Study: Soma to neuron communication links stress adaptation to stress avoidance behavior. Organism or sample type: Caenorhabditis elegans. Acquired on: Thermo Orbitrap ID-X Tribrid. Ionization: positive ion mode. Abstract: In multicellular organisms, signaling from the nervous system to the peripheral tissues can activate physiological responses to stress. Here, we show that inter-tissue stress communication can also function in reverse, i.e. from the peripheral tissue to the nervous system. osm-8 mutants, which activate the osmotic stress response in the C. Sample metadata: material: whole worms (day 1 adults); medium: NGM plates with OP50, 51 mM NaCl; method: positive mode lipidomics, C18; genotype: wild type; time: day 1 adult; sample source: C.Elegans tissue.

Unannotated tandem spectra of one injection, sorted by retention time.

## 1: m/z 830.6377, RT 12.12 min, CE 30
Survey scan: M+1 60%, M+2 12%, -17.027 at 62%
(146.981, 194)
(184.073, 10000)
(602.525, 145)
(662.194, 116)
(772.585, 911)

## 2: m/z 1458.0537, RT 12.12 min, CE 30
(211.967, 2673)
(575.501, 9893)
(576.507, 8311)
(601.519, 10000)
(602.526, 7178)
(655.616, 2607)
(1425.835, 2751)

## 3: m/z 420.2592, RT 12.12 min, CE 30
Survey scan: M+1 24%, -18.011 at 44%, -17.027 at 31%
(51.494, 8784)
(51.635, 9785)
(84.811, 9844)
(118.176, 8926)
(128.945, 10000)
(330.221, 9351)

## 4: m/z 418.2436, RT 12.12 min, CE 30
(76.590, 8892)
(407.781, 10000)

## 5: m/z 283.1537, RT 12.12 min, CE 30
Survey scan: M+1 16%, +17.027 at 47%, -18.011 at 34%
(50.601, 8174)
(52.644, 8398)
(84.369, 9541)
(116.347, 9116)
(186.803, 8750)
(229.879, 10000)

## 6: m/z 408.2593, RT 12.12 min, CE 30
(53.435, 9937)
(60.720, 10000)
(186.381, 9214)

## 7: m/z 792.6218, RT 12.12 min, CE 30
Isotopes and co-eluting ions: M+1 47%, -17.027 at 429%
(86.097, 486)
(184.073, 10000)
(318.285, 497)
(345.807, 510)
(531.931, 528)
(651.528, 840)
(734.567, 818)

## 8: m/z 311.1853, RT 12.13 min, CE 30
(73.181, 10000)
(138.529, 9814)

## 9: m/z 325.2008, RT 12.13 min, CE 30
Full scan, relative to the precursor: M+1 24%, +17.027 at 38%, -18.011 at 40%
(62.715, 9604)
(67.027, 9707)
(201.017, 10000)

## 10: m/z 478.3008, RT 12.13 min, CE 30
(79.972, 4958)
(88.112, 10000)
(157.021, 5459)
(191.182, 4580)
(211.140, 5210)

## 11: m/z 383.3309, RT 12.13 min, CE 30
(134.048, 2280)
(141.143, 2190)
(153.129, 2126)
(257.837, 2214)
(383.331, 10000)

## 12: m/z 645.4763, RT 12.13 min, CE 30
(102.091, 8994)
(123.116, 5210)
(140.035, 3086)
(140.929, 3137)
(340.322, 10000)
(344.327, 3433)

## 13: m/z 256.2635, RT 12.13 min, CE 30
(111.043, 2158)
(162.144, 2163)
(230.254, 2272)
(246.833, 2245)
(256.262, 10000)

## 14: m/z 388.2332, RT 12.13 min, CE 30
(56.959, 5664)
(88.112, 10000)
(129.038, 5513)
(319.836, 8477)
(327.273, 5220)

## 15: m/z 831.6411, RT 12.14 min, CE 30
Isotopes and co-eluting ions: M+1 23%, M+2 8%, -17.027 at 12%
(146.982, 3040)
(184.052, 429)
(184.073, 10000)
(185.075, 1119)
(344.387, 231)
(398.367, 234)
(566.712, 229)
(627.533, 873)
(649.518, 3071)
(773.524, 955)

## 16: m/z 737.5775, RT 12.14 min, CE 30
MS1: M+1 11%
(184.052, 528)
(184.073, 10000)
(185.077, 3582)
(186.078, 2267)
(658.326, 319)

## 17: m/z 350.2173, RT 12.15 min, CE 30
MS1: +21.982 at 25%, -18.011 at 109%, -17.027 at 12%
(107.953, 10000)
(238.857, 8569)
(251.134, 9482)
(305.205, 9902)
(310.799, 9497)

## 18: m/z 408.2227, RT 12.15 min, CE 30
(53.950, 6929)
(62.394, 7520)
(67.900, 6841)
(348.408, 10000)

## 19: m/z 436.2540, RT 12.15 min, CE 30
(60.562, 2798)
(65.094, 2192)
(73.653, 2294)
(75.821, 2106)
(75.860, 2080)
(129.352, 2266)
(149.023, 10000)
(373.427, 2778)

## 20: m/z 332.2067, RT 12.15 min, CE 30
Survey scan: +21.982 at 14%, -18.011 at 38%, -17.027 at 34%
(60.946, 9385)
(99.043, 8530)
(120.049, 9087)
(315.329, 10000)

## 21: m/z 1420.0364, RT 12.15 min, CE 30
(155.071, 6816)
(184.073, 10000)
(263.969, 7598)
(346.237, 6299)
(563.508, 9468)
(601.518, 8247)
(1278.235, 7964)
(1401.928, 7817)

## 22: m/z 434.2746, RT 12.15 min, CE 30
(64.016, 9092)
(88.112, 10000)
(142.965, 8662)
(179.183, 8369)

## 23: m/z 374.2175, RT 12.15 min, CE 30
(101.706, 8823)
(154.538, 9404)
(201.481, 10000)

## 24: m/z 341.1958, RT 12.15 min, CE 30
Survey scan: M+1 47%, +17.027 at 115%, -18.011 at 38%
(54.532, 7979)
(60.143, 8994)
(75.151, 10000)
(99.512, 9741)
(116.174, 8359)
(148.252, 9219)
(211.654, 9399)
(214.818, 9185)
(246.860, 8564)

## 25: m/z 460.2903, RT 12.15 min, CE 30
(88.112, 5679)
(114.843, 5088)
(159.065, 10000)
(174.831, 4221)
(175.127, 4626)
(178.868, 4695)
(221.052, 6631)
(342.722, 4551)
(383.315, 7432)
(421.503, 4651)

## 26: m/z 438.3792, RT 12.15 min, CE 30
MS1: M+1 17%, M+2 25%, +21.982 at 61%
(82.903, 6211)
(89.059, 10000)
(133.086, 9604)
(161.935, 5537)
(306.147, 6743)

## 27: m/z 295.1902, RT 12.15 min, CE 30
(52.406, 8125)
(53.104, 9614)
(100.717, 8838)
(165.093, 8726)
(234.979, 10000)

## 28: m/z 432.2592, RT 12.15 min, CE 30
(66.195, 4453)
(88.112, 10000)
(99.462, 4536)
(308.893, 4688)

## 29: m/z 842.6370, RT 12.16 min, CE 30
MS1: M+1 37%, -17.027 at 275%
(184.073, 10000)
(800.039, 887)

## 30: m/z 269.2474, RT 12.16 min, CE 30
(58.218, 8394)
(74.617, 8765)
(79.937, 10000)
(136.707, 9375)
(230.352, 9980)

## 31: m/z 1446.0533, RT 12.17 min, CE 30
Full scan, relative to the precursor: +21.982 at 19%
(563.503, 8535)
(564.511, 1189)
(601.518, 10000)
(602.517, 1138)
(989.205, 947)

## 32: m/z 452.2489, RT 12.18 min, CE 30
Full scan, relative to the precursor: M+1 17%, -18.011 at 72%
(65.503, 7588)
(90.848, 6704)
(104.963, 7603)
(110.028, 7324)
(121.618, 6875)
(133.087, 10000)

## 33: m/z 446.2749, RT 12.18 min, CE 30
(52.126, 6235)
(62.893, 6763)
(64.565, 5303)
(73.383, 6509)
(88.112, 10000)
(123.423, 5811)
(130.475, 5303)
(211.470, 5903)
(338.213, 6035)

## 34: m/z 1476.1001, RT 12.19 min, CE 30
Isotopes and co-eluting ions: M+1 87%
(173.531, 321)
(184.052, 781)
(184.073, 10000)
(772.585, 1213)

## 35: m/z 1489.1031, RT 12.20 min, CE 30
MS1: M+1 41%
(152.268, 470)
(184.073, 10000)
(228.202, 406)

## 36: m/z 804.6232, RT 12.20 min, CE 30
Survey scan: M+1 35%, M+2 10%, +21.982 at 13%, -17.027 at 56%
(184.073, 10000)
(209.939, 352)
(392.779, 333)
(419.259, 323)
(554.152, 308)
(746.584, 406)

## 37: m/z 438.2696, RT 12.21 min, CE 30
(60.036, 4927)
(89.914, 5723)
(133.086, 5420)
(239.150, 10000)

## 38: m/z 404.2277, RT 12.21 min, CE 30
(70.760, 5586)
(83.560, 5273)
(88.112, 10000)
(93.692, 6465)
(117.868, 5781)
(123.080, 5386)
(184.666, 6655)
(262.340, 5298)
(262.579, 6519)

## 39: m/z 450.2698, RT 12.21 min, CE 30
(59.044, 2896)
(88.112, 10000)
(99.117, 3330)
(431.494, 2939)

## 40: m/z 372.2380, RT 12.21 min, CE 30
(69.965, 7686)
(88.112, 10000)
(133.009, 6484)
(216.051, 5845)
(217.115, 5757)

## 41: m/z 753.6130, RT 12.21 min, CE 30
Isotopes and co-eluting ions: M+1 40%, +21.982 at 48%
(86.096, 277)
(125.000, 131)
(184.073, 10000)
(185.076, 160)
(613.518, 821)
(753.614, 189)

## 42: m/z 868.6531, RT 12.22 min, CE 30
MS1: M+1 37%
(184.073, 10000)
(224.791, 630)
(342.022, 518)
(541.068, 551)
(807.012, 544)
(810.614, 805)

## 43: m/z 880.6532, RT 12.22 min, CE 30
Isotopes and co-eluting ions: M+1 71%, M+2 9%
(184.073, 10000)
(254.058, 654)
(310.248, 521)
(323.828, 597)
(423.481, 629)
(625.522, 1804)
(867.085, 661)
(877.210, 650)

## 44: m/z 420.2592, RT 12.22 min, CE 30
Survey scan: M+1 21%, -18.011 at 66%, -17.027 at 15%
(88.112, 10000)
(99.188, 5737)
(157.985, 7002)
(177.720, 6045)
(369.103, 6216)

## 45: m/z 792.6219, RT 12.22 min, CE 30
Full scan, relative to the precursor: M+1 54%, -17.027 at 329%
(184.073, 10000)
(300.681, 954)
(651.532, 1493)
(734.567, 1221)

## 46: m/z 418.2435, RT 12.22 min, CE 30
(64.206, 6279)
(83.399, 5894)
(88.112, 10000)
(94.919, 7144)
(102.127, 6338)
(118.673, 5664)
(150.720, 6626)

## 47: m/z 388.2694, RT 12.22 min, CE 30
(88.112, 10000)
(142.971, 2172)
(179.827, 2358)
(362.963, 2739)

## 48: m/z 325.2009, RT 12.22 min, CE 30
(77.478, 8960)
(273.146, 10000)
(279.225, 9810)

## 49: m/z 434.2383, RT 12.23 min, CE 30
(72.261, 4797)
(85.464, 4358)
(88.112, 10000)
(92.464, 4543)
(123.081, 5171)
(382.139, 5542)

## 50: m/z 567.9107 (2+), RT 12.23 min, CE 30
(123.117, 5234)
(258.355, 2568)
(311.295, 2957)
(367.308, 3572)
(368.352, 10000)
(467.859, 6133)
(556.398, 3035)
(567.910, 4756)
(994.076, 3091)

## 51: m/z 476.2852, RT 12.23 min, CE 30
(54.322, 8564)
(55.353, 7544)
(69.179, 8125)
(77.844, 6704)
(79.947, 6450)
(88.112, 10000)
(170.492, 9878)
(225.657, 7061)
(249.407, 8379)
(258.546, 6655)
(268.157, 7427)

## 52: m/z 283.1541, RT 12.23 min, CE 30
(56.169, 8569)
(59.321, 8833)
(110.332, 7822)
(123.079, 10000)
(177.949, 8403)
(206.518, 9414)

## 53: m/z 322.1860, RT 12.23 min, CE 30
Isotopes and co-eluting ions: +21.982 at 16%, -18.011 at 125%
(53.953, 10000)
(59.039, 9639)
(234.324, 9980)

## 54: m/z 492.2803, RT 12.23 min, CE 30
(59.060, 5176)
(88.112, 4192)
(92.879, 3630)
(102.128, 10000)
(178.051, 3523)

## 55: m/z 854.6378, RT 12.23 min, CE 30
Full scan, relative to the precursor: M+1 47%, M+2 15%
(184.073, 10000)
(250.763, 1803)
(627.534, 3149)
(730.551, 1746)

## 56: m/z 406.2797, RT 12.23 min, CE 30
(54.889, 6040)
(67.681, 5659)
(80.412, 5322)
(88.112, 10000)
(97.064, 6416)
(142.430, 6328)

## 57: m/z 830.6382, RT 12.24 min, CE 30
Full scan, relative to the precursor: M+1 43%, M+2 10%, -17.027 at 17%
(90.061, 140)
(184.042, 182)
(184.073, 10000)
(198.225, 148)
(575.495, 199)
(647.503, 189)
(772.583, 465)

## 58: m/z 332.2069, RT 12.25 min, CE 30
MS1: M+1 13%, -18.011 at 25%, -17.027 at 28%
(53.061, 8096)
(69.615, 7998)
(88.112, 8232)
(89.810, 8379)
(253.395, 8477)
(321.896, 10000)
(330.442, 8452)

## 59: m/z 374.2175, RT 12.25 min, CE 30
(88.112, 10000)
(303.073, 3721)

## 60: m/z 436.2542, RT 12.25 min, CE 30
(50.999, 1697)
(146.982, 1689)
(149.023, 10000)
(167.034, 3035)
(233.999, 1674)
(337.253, 1722)

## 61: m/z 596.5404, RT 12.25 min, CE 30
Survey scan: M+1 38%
(63.283, 8896)
(87.726, 10000)
(90.229, 8682)
(93.312, 8340)
(109.863, 8760)
(502.923, 8716)
(549.244, 9731)

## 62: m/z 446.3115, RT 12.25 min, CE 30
(50.299, 4126)
(88.112, 10000)
(93.685, 3979)
(106.087, 3794)

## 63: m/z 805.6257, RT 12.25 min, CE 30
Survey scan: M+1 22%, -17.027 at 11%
(184.073, 10000)
(185.077, 980)
(339.288, 556)
(509.733, 439)
(623.499, 826)
(624.370, 536)
